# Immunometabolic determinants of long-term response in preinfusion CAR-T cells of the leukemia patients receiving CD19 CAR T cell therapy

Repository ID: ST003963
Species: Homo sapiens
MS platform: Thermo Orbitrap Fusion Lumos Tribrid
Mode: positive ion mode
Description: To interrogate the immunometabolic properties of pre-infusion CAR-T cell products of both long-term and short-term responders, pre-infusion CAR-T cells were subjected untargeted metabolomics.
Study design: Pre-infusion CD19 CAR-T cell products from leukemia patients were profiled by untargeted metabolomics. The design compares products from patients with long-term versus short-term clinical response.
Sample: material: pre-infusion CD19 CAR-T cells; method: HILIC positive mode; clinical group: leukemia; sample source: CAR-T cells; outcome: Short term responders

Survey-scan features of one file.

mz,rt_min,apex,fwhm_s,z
201.1234,11.49,4.8e5,68,1
180.9785,11.49,4.8e5,43,-
128.0706,11.49,1.0e5,62,-
136.0756,11.49,9.4e4,63,-
112.9784,11.49,9.0e4,33,-
113.9636,11.49,8.9e4,31,-
137.0589,11.50,1.4e5,112,-
120.0556,11.50,9.7e4,72,-
152.0819,11.50,8.4e4,55,-
89.0709,11.51,1.2e5,66,-
111.0552,11.52,4.4e5,7,-
126.0662,11.52,1.2e5,101,-
94.0651,11.52,9.2e4,71,-
116.0899,11.52,8.9e4,62,-
83.0603,11.53,5.2e5,3,-
137.0651,11.53,3.9e5,49,-
199.1693,11.53,1.2e5,66,-
351.9193,11.53,8.8e4,32,-
119.0604,11.54,1.1e5,42,-
139.0178,11.54,9.3e4,6,-
193.9301,11.56,1.6e5,56,-
256.8899,11.56,1.5e5,49,-
151.0965,11.57,2.6e5,69,-
199.9990,11.57,1.8e5,68,-
242.9827,11.57,9.3e4,74,-
96.0443,11.58,5.6e5,4,-
196.9510,11.58,1.4e5,42,-
74.0964,11.60,6.3e5,9,-
217.1049,11.60,1.5e5,16,-
124.0869,11.60,9.5e4,3,-
134.0713,11.60,9.0e4,58,-
438.3791,11.62,9.5e4,7,-
96.0443,11.63,5.6e5,3,-
256.2999,11.63,1.1e5,8,-
200.2373,11.63,8.8e4,11,-
274.2741,11.64,3.7e5,10,1
90.0913,11.64,4.9e5,17,-
111.0552,11.64,3.9e5,2,-
391.2843,11.64,1.1e5,8,-
149.0234,11.64,8.8e4,8,-
187.2251,11.65,7.6e5,18,1
214.2529,11.65,1.0e5,10,-
150.0914,11.66,1.6e5,55,-
137.0709,11.66,1.4e5,25,-
111.0552,11.67,3.9e5,11,-
172.9563,11.67,8.5e4,32,-
192.1020,11.69,1.2e5,21,-
74.0964,11.70,7.1e5,8,-
142.1590,11.70,1.0e5,15,-
131.1623,11.71,1.6e5,30,-
87.0916,11.72,6.4e5,5,-
83.0603,11.77,4.9e5,4,-
96.0443,11.77,4.8e5,2,-
262.9070,11.79,2.4e5,28,-
74.0964,11.81,6.3e5,4,-
96.0443,11.81,4.2e5,6,-
142.9481,11.82,5.8e5,37,-
680.4799,11.86,1.9e5,10,1
241.0234,11.86,1.3e5,40,-
663.4536,11.87,7.8e5,11,1
74.0964,11.90,6.7e5,3,-
164.9300,11.91,2.2e5,37,-
87.0916,11.95,4.3e5,4,-
111.0552,11.95,2.9e5,12,-
96.0443,11.96,3.3e5,52,-
236.9983,11.96,8.9e4,38,-
118.0862,12.00,9.5e5,42,-
74.0964,12.00,6.9e5,8,-
83.0603,12.00,5.0e5,5,-
137.0708,12.04,1.2e5,19,-
83.0603,12.04,5.3e5,3,-
87.0916,12.04,4.0e5,9,-
74.0964,12.12,6.7e5,5,-
100.0756,12.15,2.8e5,14,-
124.0869,12.19,2.2e5,3,-
74.0964,12.20,6.4e5,4,-
85.0760,12.23,1.7e5,2,-
124.0869,12.23,1.1e5,3,-
123.0553,12.24,9.4e5,23,-
98.0712,12.24,1.2e5,4,-
107.9668,12.24,9.7e4,51,-
74.0964,12.27,6.7e5,4,-
74.0964,12.33,6.9e5,5,1
83.0603,12.33,5.4e5,6,-
131.1178,12.34,8.5e5,5,-
85.0760,12.34,4.3e5,2,-
140.0818,12.34,1.8e5,2,-
110.0712,12.34,1.4e5,2,-
122.0713,12.34,1.2e5,3,-
124.0869,12.40,8.1e5,3,-
85.0760,12.40,3.3e5,2,-
131.1178,12.43,7.9e5,5,-
74.0964,12.43,6.4e5,6,-
131.1178,12.49,7.4e5,7,-
85.0760,12.52,4.5e5,2,-
83.0603,12.53,5.4e5,6,-
124.0869,12.53,2.0e5,5,-
123.0553,12.56,8.2e5,8,-
131.1178,12.57,6.5e5,4,-
81.0447,12.64,3.3e5,68,-
85.0759,12.65,6.8e5,3,-
131.1178,12.66,6.5e5,11,-
124.0869,12.67,9.6e5,4,-
122.0713,12.67,1.0e5,8,-
110.0712,12.67,9.2e4,10,-
124.0869,12.71,5.9e5,3,-
74.0964,12.72,7.5e5,23,-
85.0759,12.76,7.5e5,2,-
124.0869,12.76,4.4e5,2,-
131.1178,12.88,6.6e5,6,-
123.0553,12.96,8.8e5,38,-
131.1178,12.96,6.9e5,16,-
83.0603,12.96,6.2e5,6,-
124.0868,12.99,7.0e5,4,-
266.1731,12.99,1.0e5,30,-
124.0869,13.04,6.9e5,3,-
85.0759,13.08,7.2e5,3,-
97.0647,13.08,7.1e5,118,-
318.1915,13.08,5.5e5,2,-
115.0865,13.08,5.0e5,144,-
274.1649,13.08,4.7e5,2,-
111.0804,13.08,3.8e5,123,-
217.1046,13.08,3.4e5,2,-
362.2176,13.08,3.3e5,2,-
142.1590,13.08,3.2e5,2,-
153.0909,13.08,3.2e5,2,-
250.1439,13.08,3.1e5,2,-
302.1964,13.08,3.0e5,2,-
178.1227,13.08,2.8e5,2,-
214.2529,13.08,2.7e5,3,-
360.2019,13.08,2.7e5,2,-
154.0442,13.08,2.6e5,2,-
266.1388,13.08,2.6e5,4,-
237.1486,13.08,2.6e5,2,-
680.4806,13.08,2.5e5,2,-
256.2999,13.08,2.5e5,2,-
340.2846,13.08,2.5e5,2,-
424.3634,13.08,2.5e5,3,-
297.1698,13.08,2.4e5,2,-
438.3792,13.08,2.4e5,2,-
334.1862,13.08,2.4e5,2,-
139.1228,13.08,2.4e5,3,-
195.1016,13.08,2.3e5,2,-
178.2844,13.08,2.3e5,4,-
220.1331,13.08,2.2e5,3,-
332.1704,13.08,2.2e5,2,-
330.1911,13.08,2.2e5,3,-
332.2070,13.08,2.2e5,2,-
111.0915,13.08,2.1e5,3,-
378.2122,13.08,2.1e5,2,-
374.2172,13.08,2.0e5,3,-
346.2227,13.08,2.0e5,3,-
565.5665,13.08,2.0e5,2,-
344.2066,13.08,2.0e5,2,-
388.2332,13.08,1.9e5,4,-
255.1226,13.08,1.9e5,2,-
346.1859,13.08,1.9e5,3,-
298.2743,13.08,1.8e5,3,-
482.4052,13.08,1.8e5,2,-
404.2283,13.08,1.7e5,3,-
369.2270,13.08,1.7e5,3,-
300.2020,13.08,1.7e5,2,-
400.3060,13.08,1.7e5,3,-
296.2585,13.08,1.6e5,3,-
141.0785,13.08,1.6e5,2,-
394.3527,13.08,1.5e5,4,-
353.1952,13.08,1.5e5,3,-
420.2594,13.08,1.5e5,2,-
351.1791,13.08,1.5e5,2,-
337.1634,13.08,1.5e5,2,-
349.2010,13.08,1.5e5,4,-
374.3030,13.08,1.4e5,4,-
283.1753,13.08,1.4e5,3,-
360.2383,13.08,1.4e5,4,-
402.2127,13.08,1.4e5,4,-
281.1747,13.08,1.4e5,2,-
448.2543,13.08,1.4e5,2,-
353.2324,13.08,1.4e5,3,-
235.1330,13.08,1.4e5,2,-
344.2281,13.08,1.3e5,3,-
295.1532,13.08,1.3e5,2,-
115.1229,13.08,1.3e5,4,-
151.0754,13.08,1.3e5,3,-
369.1892,13.08,1.3e5,14,-
381.1890,13.08,1.3e5,3,-
367.1732,13.08,1.3e5,3,-
418.2438,13.08,1.3e5,2,-
110.0712,13.08,1.3e5,9,-
409.2217,13.08,1.2e5,3,-
416.2282,13.08,1.2e5,4,-
262.1650,13.08,1.2e5,4,-
390.2124,13.08,1.2e5,4,-
358.2228,13.08,1.2e5,6,-
550.6293,13.08,1.2e5,4,-
175.1118,13.08,1.2e5,3,-
163.0753,13.08,1.2e5,2,-
404.2645,13.08,1.2e5,6,-
307.1905,13.08,1.2e5,13,-
267.1955,13.08,1.1e5,11,-
242.1388,13.08,1.1e5,4,-
293.1745,13.08,1.1e5,8,-
297.1319,13.08,1.1e5,3,-
526.4311,13.08,1.1e5,7,-
383.2053,13.08,1.1e5,10,-
311.1477,13.08,1.1e5,14,-
319.3000,13.08,1.1e5,3,-
302.1601,13.08,1.1e5,7,-
292.1906,13.08,1.1e5,4,-
159.1167,13.08,1.1e5,59,-
245.1944,13.08,1.1e5,6,-
272.9699,13.08,1.0e5,13,-
169.1222,13.08,1.0e5,3,-
337.2012,13.08,1.0e5,4,-
353.1577,13.08,1.0e5,48,-
372.2380,13.08,1.0e5,4,-
337.3296,13.08,1.0e5,14,-
391.2842,13.08,1.0e5,26,-
306.1913,13.08,1.0e5,53,-
432.2593,13.08,9.7e4,14,-
185.1174,13.08,9.7e4,11,-
257.1386,13.08,9.6e4,5,-
665.4603,13.08,9.5e4,5,-
295.1159,13.08,9.5e4,10,-
277.1797,13.08,9.4e4,2,-
219.1379,13.08,9.4e4,56,-
350.2175,13.08,9.2e4,27,-
301.1647,13.08,8.9e4,4,-
270.1701,13.08,8.8e4,14,-
355.1739,13.08,8.7e4,62,-
411.1997,13.08,8.6e4,13,-
365.1950,13.08,8.6e4,11,-
106.0651,13.08,8.6e4,5,-
322.1863,13.08,8.4e4,6,-
268.1041,13.22,4.6e5,129,-
403.1940,13.22,8.3e4,41,-
85.0760,13.28,7.4e5,2,-
140.0818,13.28,2.3e5,4,-
154.0724,13.31,9.2e4,42,-
83.0603,13.39,9.6e5,28,-
113.0709,13.39,7.2e5,3,-
101.0709,13.39,4.2e5,3,-
140.0818,13.39,3.7e5,3,-
110.0712,13.39,1.7e5,6,-
178.2833,13.46,1.1e5,6,-
124.0523,13.47,8.6e5,4,-
83.0603,13.50,7.1e5,4,-
140.0818,13.50,2.0e5,3,-
124.0523,13.54,7.8e5,4,-
101.0709,13.57,6.5e5,3,-
399.1995,13.60,8.7e4,47,-
113.1072,13.63,8.5e5,11,-
123.0553,13.63,7.1e5,4,-
101.0709,13.63,5.3e5,2,-
140.0818,13.63,4.9e5,2,-
110.0712,13.63,3.1e5,3,-
111.0916,13.63,2.3e5,2,-
387.1994,13.64,9.4e4,73,-
385.1837,13.64,8.7e4,70,-
279.2318,13.64,8.4e4,25,-
163.0978,13.70,1.5e5,4,-
136.0868,13.70,1.1e5,3,-
125.0902,13.71,2.2e5,4,-
124.0523,13.78,8.1e5,17,-
123.0553,13.78,7.5e5,50,-
178.2838,13.78,1.3e5,6,-
196.0969,13.78,1.0e5,4,-
266.1387,13.78,8.7e4,21,-
140.0818,13.80,6.2e5,3,-
110.0712,13.80,4.8e5,3,-
122.0713,13.80,3.5e5,5,-
113.1072,13.81,7.6e5,3,-
216.1593,13.84,9.5e4,76,-
140.0818,13.88,3.5e5,3,-
163.0977,13.88,1.7e5,4,-
138.0913,13.89,6.1e5,46,1
351.2163,13.89,1.0e5,18,-
163.0753,13.89,8.7e4,21,-
323.1481,13.89,8.4e4,33,-
370.3316,13.90,8.4e4,62,-
114.0913,13.91,5.6e5,81,-
124.0523,13.92,8.2e5,21,1
113.1072,13.98,8.0e5,4,-
151.0971,13.99,2.9e5,6,-
202.1080,13.99,1.7e5,7,-
107.0603,13.99,9.5e4,126,-
134.0713,13.99,9.1e4,6,-
110.0712,14.01,5.9e5,4,-
178.2838,14.01,1.4e5,8,-
101.0709,14.02,9.0e5,2,-
140.0818,14.02,8.4e5,2,-
122.0713,14.02,5.2e5,3,-
166.0975,14.02,1.4e5,25,-
96.0555,14.02,1.2e5,14,-
216.1231,14.02,9.3e4,44,-
120.0556,14.02,8.7e4,5,-
94.0651,14.06,8.8e4,9,-
101.0709,14.07,4.1e5,3,-
124.0869,14.12,8.9e5,2,-
537.5351,14.12,9.8e4,51,-
198.1125,14.12,8.9e4,47,-
101.0709,14.16,5.9e5,2,-
131.1178,14.18,6.5e5,110,-
124.0523,14.19,7.9e5,7,-
85.0396,14.19,9.2e4,7,-
223.1694,14.19,8.8e4,83,-
337.3296,14.21,8.8e4,67,-
360.2381,14.21,8.4e4,48,-
114.0913,14.22,5.6e5,4,-
186.2119,14.22,8.8e4,13,-
140.0818,14.27,4.7e5,4,-
122.0713,14.27,3.3e5,8,-
126.1025,14.27,2.2e5,5,-
163.0978,14.27,2.2e5,3,-
138.0661,14.27,1.1e5,15,-
121.0645,14.27,9.2e4,7,-
110.0712,14.28,3.4e5,2,-
178.2860,14.29,9.9e4,10,-
110.0712,14.32,3.4e5,3,-
101.0709,14.33,4.3e5,4,-
191.1067,14.34,9.0e4,61,-
113.1072,14.35,8.2e5,24,-
123.0998,14.35,5.8e5,48,-
418.2436,14.38,1.1e5,50,-
390.2123,14.38,9.8e4,55,-
415.2117,14.38,9.0e4,61,-
101.0709,14.42,7.4e5,2,-
140.0818,14.42,4.9e5,4,-
110.0712,14.42,4.4e5,3,-
112.0869,14.42,1.8e5,4,-
169.1222,14.44,8.6e4,9,-
221.1537,14.44,8.5e4,58,-
113.1072,14.46,8.0e5,6,1
190.9573,14.47,8.6e4,55,-
140.0817,14.49,3.8e5,3,-
180.1383,14.49,9.4e4,40,-
358.2222,14.49,8.9e4,27,-
113.1072,14.58,8.0e5,7,-
170.1539,14.62,8.3e4,36,-
126.0661,14.63,1.1e5,19,-
113.0709,14.64,9.8e5,3,-
97.0760,14.64,6.2e5,42,-
101.0709,14.64,5.9e5,2,-
140.0818,14.64,4.0e5,2,-
436.2542,14.64,9.0e4,57,-
121.1012,14.65,3.2e5,124,-
278.1751,14.65,9.6e4,47,-
450.2697,14.65,9.4e4,27,-
266.1387,14.65,9.4e4,45,-
369.2271,14.65,9.3e4,9,-
365.1954,14.65,9.0e4,3,-
238.1438,14.65,8.6e4,23,-
83.0603,14.67,8.7e5,2,-
138.0913,14.67,7.3e5,60,-
358.1859,14.67,9.5e4,13,-
215.1273,14.67,8.9e4,15,-
144.9822,14.69,3.4e5,115,-
186.2315,14.69,9.1e4,17,-
101.0709,14.71,5.9e5,2,-
110.0712,14.71,3.6e5,2,-
140.0818,14.71,2.9e5,2,-
79.0416,14.72,8.4e4,42,-
171.1491,14.77,4.4e5,266,-
350.2175,14.77,9.4e4,19,-
394.1543,14.77,8.5e4,17,-
98.0712,14.79,8.9e5,2,-
101.0709,14.79,4.4e5,2,-
110.0712,14.79,4.1e5,3,-
140.0818,14.79,3.2e5,4,-
113.1072,14.82,9.3e5,8,-
114.0913,14.82,6.8e5,39,-
95.0855,14.82,3.5e5,126,-
186.2119,14.82,9.6e4,20,-
383.2056,14.84,8.8e4,19,-
109.1011,14.85,2.8e5,120,-
105.0698,14.86,1.6e5,95,-
83.0603,14.88,9.6e5,5,-
124.0869,14.88,7.3e5,2,-
178.2855,14.89,1.2e5,9,-
83.0603,14.95,9.0e5,2,-
114.0912,14.96,7.2e5,4,-
